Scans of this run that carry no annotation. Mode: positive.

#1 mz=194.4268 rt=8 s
88.9375 147
92.9323 28
114.9524 43
116.9684 999
134.9784 44
152.9888 33

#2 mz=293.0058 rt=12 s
146.8728 874
148.8886 698
149.0244 19
166.8993 91
175.9850 19
176.0223 19
184.9076 25
190.9010 22
192.1168 22
195.0360 64
198.0951 24
198.1238 29
210.0787 28
210.1215 19
210.1626 21
225.0398 22
232.9824 413
240.1365 427
240.1673 115
240.2018 47
250.9931 592
251.1498 21
256.9670 25
269.0042 999
274.9767 37
283.0186 39
287.0140 150
293.0047 97

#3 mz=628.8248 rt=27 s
136.9407 261
176.8752 276
218.9432 330
220.9406 197
234.9170 766
236.9152 666
286.8044 201
292.8746 204
294.8709 220
294.9265 198
300.9483 218
302.9444 244
316.9192 319
318.9173 588
332.8936 912
334.8921 869
376.9307 182
392.9062 638
432.8734 374
474.8564 167
480.9236 225
482.9279 442
498.8987 157
528.8445 178
530.8423 999
572.8377 257
580.8976 553
628.8185 545

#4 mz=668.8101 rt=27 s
176.8757 374
218.9423 177
234.9172 782
236.9143 538
292.8745 759
300.9435 200
302.9463 169
308.8480 241
316.9173 342
318.9183 290
332.8937 979
334.8948 811
392.9069 322
416.8994 199
430.8680 182
432.8656 272
472.8504 335
482.9306 155
488.8276 273
530.8429 999
531.0418 202
570.8305 563
572.8818 159
580.9028 421
628.2601 151
628.8232 578
628.9685 163
668.8126 288

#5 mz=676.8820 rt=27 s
136.9393 187
176.8745 181
218.9433 555
234.9189 637
236.9160 148
292.8734 685
300.9500 349
316.9209 999
332.8942 423
334.8912 317
390.8615 152
392.9138 218
398.9232 443
414.9001 290
472.8563 352
480.9258 549
482.9254 301
488.8208 148
496.8979 553
512.8697 207
530.8429 455
570.8331 740
578.9011 997
580.9165 162
594.8751 213
628.8281 314
668.8210 149
676.8790 624

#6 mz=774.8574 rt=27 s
218.9400 295
234.9181 381
236.9104 91
300.9475 274
316.9198 999
332.8960 331
392.9092 179
398.9244 260
414.9011 427
415.0407 80
480.7463 96
480.9275 356
496.8986 727
512.8788 250
518.8414 80
530.8447 101
578.7267 206
578.9087 355
594.8773 739
628.8284 77
632.8602 83
676.8319 120
676.8864 342
692.8420 238
692.8594 112
692.9252 87
692.9749 127
774.8568 239

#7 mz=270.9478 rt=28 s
72.0470 18
112.8962 114
114.8929 58
119.9922 24
157.1007 14
159.0280 14
159.0355 41
161.0968 14
163.0731 28
203.1436 155
211.0960 32
212.8406 16
218.9432 370
219.0294 145
219.1144 65
219.1779 238
219.1859 81
219.1996 32
254.1794 17
270.9487 999

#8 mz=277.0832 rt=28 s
96.9286 36
112.8959 118
136.9406 18
155.1566 20
157.0441 7
189.0637 22
201.1151 37
203.1436 7
216.9223 8
218.9425 181
219.0345 31
219.1731 119
236.1759 16
259.1309 80
270.9488 574
271.0564 9
271.1107 241
271.1486 26
271.1934 155
277.0846 999

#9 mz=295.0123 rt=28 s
94.9304 28
112.8968 64
114.8938 168
116.9680 72
136.9395 169
195.0359 411
203.1436 37
212.0501 35
217.0916 28
218.9415 110
219.1730 84
237.0827 306
254.1760 30
270.9483 533
271.0622 31
271.1117 71
271.1309 59
271.1504 31
271.1905 47
276.9062 32
276.9992 46
277.0848 821
277.1095 252
277.1300 38
277.1490 63
277.2258 84
278.7778 32
295.0136 999

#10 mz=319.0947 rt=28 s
94.9290 43
136.9393 113
138.9385 222
160.9027 33
176.8750 20
176.9306 29
189.0922 25
195.0338 95
212.0336 20
218.9448 71
219.1833 18
220.9406 98
221.0315 28
236.9158 87
237.0830 116
270.9489 108
271.1183 31
274.9228 20
276.9921 35
277.0869 241
277.1404 23
294.9290 102
295.0139 292
295.0816 23
295.1300 67
295.1783 24
301.1758 38
319.0968 999

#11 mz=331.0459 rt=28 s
56.9670 35
166.9508 38
181.0649 75
183.0439 41
195.0399 81
199.0756 41
207.0448 82
209.2002 30
218.9437 33
220.9442 67
225.0551 251
232.9899 57
236.9153 32
237.0845 51
243.0644 110
251.0321 55
261.0727 35
269.0456 183
270.9491 544
271.0256 37
274.9102 32
277.0846 85
287.0558 440
294.9275 36
295.0146 139
305.0676 47
319.0960 717
331.0469 999

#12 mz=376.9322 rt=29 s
136.0820 18
136.9402 62
136.9779 35
171.0095 16
172.9880 36
180.9607 32
191.1052 20
194.0293 19
198.0181 20
210.1246 15
212.0363 29
215.9908 17
242.0113 22
258.0447 21
260.0210 25
278.9543 47
284.0180 26
286.0013 45
287.0523 32
294.8806 20
294.9295 174
302.0314 349
328.0138 19
331.0473 53
337.1094 62
346.0210 999
346.1953 16
376.9320 193

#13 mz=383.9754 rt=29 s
191.1073 13
210.1185 11
258.0417 17
265.9485 37
270.9474 13
278.8998 15
278.9554 42
286.0003 20
287.0031 20
293.9822 60
294.9305 124
295.1056 17
301.9575 31
302.0326 191
302.0601 14
318.9462 14
319.0928 13
328.0120 17
337.1071 49
337.9721 61
339.9746 20
346.0218 577
376.9321 234
377.1402 48
377.1757 48
377.2175 35
377.2616 19
383.9772 999

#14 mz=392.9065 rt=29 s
114.8911 23
136.9396 86
149.0228 24
252.9249 22
265.9488 41
278.9551 17
293.9750 29
294.8741 40
294.9319 260
295.0152 41
302.0288 90
331.0461 45
337.1105 33
337.9722 81
339.9886 33
346.0235 365
376.9328 98
377.1405 33
377.1881 20
377.2064 58
383.9310 17
383.9758 999
384.1378 20
384.1878 17
384.2500 20
384.2742 27
384.3219 17
392.9063 171

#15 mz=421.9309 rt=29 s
149.0262 37
212.8375 37
241.9960 42
279.9344 34
283.9663 28
285.9962 23
294.9301 408
302.0321 113
323.9448 24
337.1085 28
339.9707 46
346.0204 286
376.9162 49
376.9342 145
377.0452 26
377.1172 26
377.1676 91
377.2150 26
383.9770 999
384.2661 39
392.8793 43
392.9063 270
392.9731 73
393.1303 58
393.1670 111
393.2047 30
393.2445 46
421.9327 757

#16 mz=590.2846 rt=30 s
184.0741 24
383.9728 12
392.8849 11
421.9252 10
423.8000 10
425.1377 999
529.1959 156
531.2128 133
588.1626 12
588.2706 331
590.2885 508

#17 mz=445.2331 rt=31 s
59.0636 964
166.9510 17
176.8790 23
191.1056 48
209.1173 37
254.9754 34
270.1100 91
270.2982 11
270.9526 11
294.9277 13
299.1388 12
314.9883 13
336.9830 25
344.2688 15
347.1519 22
376.1597 28
376.2151 97
380.2107 10
380.2437 10
396.9784 34
397.0852 25
397.1182 23
397.1415 279
397.1921 49
397.2567 13
406.9529 17
427.2964 14
445.2333 999

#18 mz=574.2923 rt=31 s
184.0730 11
279.0903 14
412.9653 12
412.9889 11
453.1672 619
467.1961 11
473.1891 17
473.2645 999
473.3312 16
515.2125 42
574.2922 119

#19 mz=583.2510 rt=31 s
184.0728 44
297.1253 38
409.1707 28
453.1684 492
467.1414 30
467.2007 35
467.2388 25
473.1497 13
473.1874 26
473.2634 999
515.2198 119
574.0539 14
574.2450 18
574.2966 318
574.4212 19
583.2571 223

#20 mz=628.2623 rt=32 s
214.1406 17
297.1185 16
431.2075 17
431.2229 34
431.2413 20
453.1682 153
473.1436 13
473.2667 219
473.3369 23
515.2061 13
515.2349 16
555.0906 29
555.2084 339
569.1959 62
574.2969 118
583.2093 15
583.2593 105
583.3214 29
596.2612 23
596.3387 26
611.1205 16
611.1555 148
611.1867 18
614.1747 74
614.2014 18
614.2836 999
614.4958 31
628.2628 142

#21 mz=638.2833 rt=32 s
425.1260 39
453.1624 223
473.2632 221
555.1003 60
555.2147 352
556.1350 36
568.1312 36
569.1880 106
574.2942 265
579.2164 144
583.2501 261
583.3128 101
611.1630 522
614.1744 69
614.1983 44
614.2842 999
614.4615 66
614.5112 38
628.0827 38
628.1873 414
628.2130 41
628.2698 400
628.3115 38
628.3628 38
628.4960 150
629.1331 48
629.2180 38
638.2812 546

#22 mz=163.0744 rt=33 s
53.0411 48
53.0482 339
77.0410 233
105.0346 598
132.0699 153
163.0772 999

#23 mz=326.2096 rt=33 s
59.0584 12
99.0836 16
149.0241 272
158.9970 61
171.0343 21
173.0516 42
177.0063 27
183.0311 22
187.1279 139
196.9163 42
199.0310 17
201.0463 254
205.0840 34
205.1095 11
219.0589 246
233.0709 12
261.1110 109
261.1985 39
261.2235 19
278.9589 20
278.9738 30
279.0490 47
279.0918 999
279.1321 50
279.1486 20
279.1949 40
279.2193 20
309.2091 21

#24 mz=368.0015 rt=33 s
85.0309 35
149.0259 83
173.0554 34
187.1277 80
201.0452 96
212.0315 38
219.0203 38
219.0576 245
261.0742 73
261.1098 135
261.1306 31
273.1840 75
278.0067 97
278.9539 49
279.0910 926
279.1388 49
279.1945 81
279.2265 65
284.2053 65
284.9584 44
291.1952 64
309.2265 148
315.2416 46
321.9975 58
326.2091 384
326.2280 103
333.2146 53
368.0003 999

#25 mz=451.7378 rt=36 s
133.0630 11
135.0811 182
145.1000 20
147.0643 19
157.1029 15
161.0961 13
171.1158 12
173.0956 12
199.1117 14
207.1013 13
281.1381 183
295.1166 20
397.2035 25
415.2107 999
432.2378 28

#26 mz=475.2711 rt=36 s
59.0642 298
60.0663 49
60.0833 13
119.0857 7
120.0903 9
135.0815 7
281.1388 78
295.1183 11
397.2006 24
415.2114 643
416.2114 54
432.2470 11
443.2007 7
460.2683 647
473.7709 8
475.2708 999

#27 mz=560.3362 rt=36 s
184.0724 63
281.1391 34
397.2060 15
415.2112 302
416.2067 21
460.2697 87
475.1522 13
475.2714 183
502.2785 999
542.3254 80
560.3323 67

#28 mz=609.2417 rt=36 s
116.9692 28
184.0742 11
195.0364 999
415.2110 35
460.2672 12
475.2744 36
502.2784 191
542.3237 37
560.3314 16
609.2401 338

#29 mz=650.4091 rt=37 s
195.0360 999
219.1752 123
415.2123 62
437.1892 11
453.1628 12
454.1724 18
455.1646 14
456.1703 31
475.2719 31
502.2779 132
542.3209 33
560.3392 23
609.2406 435
650.4049 147

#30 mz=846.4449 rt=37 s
119.0866 39
135.0810 19
281.1387 59
295.1182 14
397.2007 14
415.2113 999
432.2379 557
609.2391 14
650.4101 11
846.4402 204

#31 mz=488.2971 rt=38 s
73.0770 32
74.0621 48
74.0758 16
74.0972 457
89.0615 35
119.0848 20
133.0818 43
267.1223 288
285.1317 188
414.2211 999
415.2148 76
488.2968 882

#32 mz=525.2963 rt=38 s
111.0929 68
185.0113 44
233.0480 38
235.0657 14
251.0569 52
259.0609 32
263.0477 24
267.1258 14
277.0769 73
295.0905 13
319.0792 18
379.1055 78
414.2157 53
415.2138 65
437.1871 27
437.2107 16
453.1608 294
471.1732 198
488.2537 22
488.2991 63
511.1301 70
511.1525 30
511.2021 49
511.2492 19
511.2774 36
513.1787 999
513.2802 64
513.3074 43

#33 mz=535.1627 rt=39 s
206.9941 14
251.0581 13
377.1783 12
379.1080 19
414.2117 14
415.2092 13
437.1974 45
453.1659 999
471.1667 45
475.1476 10
488.2867 16
491.1207 11
511.2824 12
513.1776 280
525.1854 27
525.3046 14
535.1601 221

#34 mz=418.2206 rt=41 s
92.0593 14
119.0859 226
120.0894 224
121.0923 63
122.0988 22
133.0655 18
135.0807 37
136.0832 39
149.0230 15
175.1515 15
195.1377 22
215.1788 31
229.1951 35
235.1666 14
243.2107 26
247.1706 37
249.1838 16
261.1909 28
275.2050 27
321.2581 27
339.2677 90
357.2788 999
375.2894 80
383.2376 15
410.1833 44
410.2900 47
410.3286 215
418.2195 632

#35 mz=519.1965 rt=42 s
385.1015 13
415.1976 12
415.2160 12
437.1924 631
459.1783 38
466.1812 27
471.7773 16
473.2156 11
473.2637 999
483.2008 15
483.2476 79
483.3171 21
483.3344 12
483.4037 14
519.1909 115

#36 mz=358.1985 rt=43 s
135.0808 100
147.0677 36
161.0964 144
191.1067 655
216.1814 15
232.9607 27
237.1589 15
239.1538 17
245.0988 15
245.2255 21
247.2130 16
255.1567 23
256.1144 23
256.9653 229
263.2457 35
271.1525 20
274.9744 344
281.1384 999
281.2007 50
281.2480 41
288.9930 27
292.9850 66
305.2475 60
317.2488 17
323.2514 21
340.2610 18
341.0955 71
358.2010 781

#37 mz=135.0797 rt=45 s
53.0421 41
65.0426 874
67.0576 140
79.0562 681
91.0563 616
93.0381 82
105.0712 58
107.0872 999
135.0823 198

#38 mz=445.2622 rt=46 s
59.0645 66
135.0807 29
281.1390 104
295.1175 28
397.1997 18
413.9077 12
415.1757 20
415.2119 999
432.2373 70

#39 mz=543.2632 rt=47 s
129.1028 10
281.1379 77
295.1164 14
321.1052 31
331.1046 16
397.2013 23
397.2186 11
415.2124 935
443.2070 14
445.2412 49
460.1907 13
460.2700 412
460.3168 15
502.2796 999
502.3860 13
509.2620 23
543.2621 298

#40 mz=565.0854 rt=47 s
195.0362 268
268.9503 27
295.0027 12
310.9964 42
321.1066 11
329.0074 133
353.0426 18
371.0547 999
415.2148 92
460.2691 42
502.2798 121
543.2613 97
565.0803 68

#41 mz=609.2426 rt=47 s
116.9686 19
195.0363 999
310.9986 10
329.0081 24
371.0539 187
415.2093 13
502.2774 11
565.0830 16
609.2368 215

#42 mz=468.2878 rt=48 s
100.1132 128
133.0826 23
175.0164 26
177.1091 31
193.2038 16
195.0388 35
239.1492 93
264.1304 51
274.1583 19
274.2752 39
279.1114 59
280.1255 51
283.1777 24
312.0171 35
313.1331 107
355.2567 30
369.1893 38
379.2856 15
397.1890 16
397.2091 39
414.1988 51
414.2427 125
414.2641 153
414.3230 999
415.2064 125
415.3105 24
451.3632 46
468.2882 358

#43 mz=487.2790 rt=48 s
59.0634 365
146.8734 26
177.1102 29
217.0185 19
239.1506 21
250.9899 25
263.1241 35
274.2716 51
283.1727 42
293.2098 22
313.1252 17
331.1230 27
360.9310 27
369.1906 29
414.1944 47
414.2405 64
414.3206 266
415.2150 32
415.3285 19
427.0105 77
427.0317 36
445.0172 111
451.3654 55
468.1873 229
468.2825 219
468.3514 43
468.3974 39
487.2828 999

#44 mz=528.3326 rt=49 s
100.1134 46
119.0830 23
195.0368 21
248.0205 25
269.0127 43
279.1215 26
293.1602 36
342.9256 22
360.9246 59
397.2104 28
414.2300 33
414.2771 29
414.3220 217
415.2080 22
427.0180 52
429.2248 107
445.0184 219
451.3608 35
468.1888 243
468.2877 226
468.3636 35
487.0359 31
487.1305 26
487.1609 74
487.2794 999
487.3289 149
487.3594 206
528.3312 503

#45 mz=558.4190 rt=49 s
133.0872 42
177.1122 84
184.0730 164
259.2288 67
291.1566 36
342.9177 58
360.9396 40
414.3210 106
415.2100 83
415.2560 108
429.2285 41
445.0153 75
445.0312 38
468.1398 57
468.1625 59
468.1908 65
468.2808 127
468.3596 39
487.1932 79
487.2796 689
487.3593 38
528.1578 39
528.2477 35
528.3348 799
528.4135 110
541.3948 147
541.4200 38
558.4229 999

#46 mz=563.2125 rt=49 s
116.9693 33
177.1115 33
184.0742 137
195.0359 999
327.1974 51
364.1457 40
414.3273 29
415.2064 40
415.2525 102
429.2251 60
437.1923 63
438.1938 32
445.0165 69
459.1859 52
468.1674 52
468.2723 32
487.1714 79
487.2827 271
487.3629 35
503.1278 32
528.1568 49
528.1804 47
528.3316 349
540.3539 38
541.3981 196
558.1515 68
558.3210 529
558.4213 858

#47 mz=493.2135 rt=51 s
175.0150 14
184.0723 11
195.0359 14
331.1313 46
377.0899 19
387.1941 22
395.1046 56
433.1560 23
451.1656 145
453.1675 83
473.2651 999
473.3445 11
493.2126 102

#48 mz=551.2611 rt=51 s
59.0641 113
165.0335 18
175.0178 26
184.0749 26
185.0751 10
195.0382 18
227.0488 12
275.0709 28
321.0390 13
331.1317 174
339.0387 15
364.1668 12
369.1883 14
377.0895 59
387.1934 71
395.1033 151
415.2108 13
433.0142 11
433.1571 74
451.1660 342
453.1669 136
473.2646 999
476.2957 15
491.1272 42
493.1384 44
493.2145 270
493.3096 105
551.2657 902

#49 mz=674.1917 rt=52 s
331.1336 21
395.1077 30
433.1539 26
437.1884 16
438.2022 18
441.9880 24
451.1626 82
453.1641 27
473.2676 214
491.1240 21
493.2087 38
493.2290 17
493.2992 22
493.3191 14
498.1471 38
511.1667 16
551.1344 67
551.2655 469
555.1683 15
557.1725 15
559.1440 45
570.1688 53
571.1707 14
614.1753 671
616.1774 999
633.1613 18
656.1626 17
674.1835 385

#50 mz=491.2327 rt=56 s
59.0632 394
146.9795 24
184.0723 64
185.0748 37
195.0367 157
267.0404 73
283.0878 20
286.2458 38
297.1393 24
297.1984 48
323.1087 138
337.2744 39
350.1850 23
379.1649 186
387.1937 28
408.2060 22
430.9642 19
431.0031 42
431.1669 66
431.2312 44
432.2209 112
435.2305 120
449.0179 20
455.3631 17
473.2407 20
473.2819 42
473.3684 46
491.2329 999

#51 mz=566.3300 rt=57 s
104.1076 8
184.0730 340
195.0356 59
196.0388 26
268.9494 6
310.9960 9
311.9989 7
329.0078 21
330.0119 25
371.0546 94
372.0579 186
435.2346 6
450.2329 6
491.2305 39
491.2947 50
491.3817 19
506.2555 7
507.2448 7
548.3128 56
564.5399 9
566.3246 999

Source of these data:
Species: Mus musculus
Study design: Agouti mouse dams were fed control, Mediterranean or western diets before and during pregnancy and lactation. Plasma lipidomics of offspring at about 10 months of age tests whether prenatal diet changes lipid composition and metabolic risk.
Method: QTOF positive mode
Treatment: Mediterranean diet (maternal)
Time: 10.1 months of age
Material: plasma
Dataset: Metabolomics Workbench ST000779 - GNPS - Lipidomics pilot project for mice exposure to bisphenol A and high fat diets
Keywords: Metabolomics Workbench, ST000779, MS analysis
Accession: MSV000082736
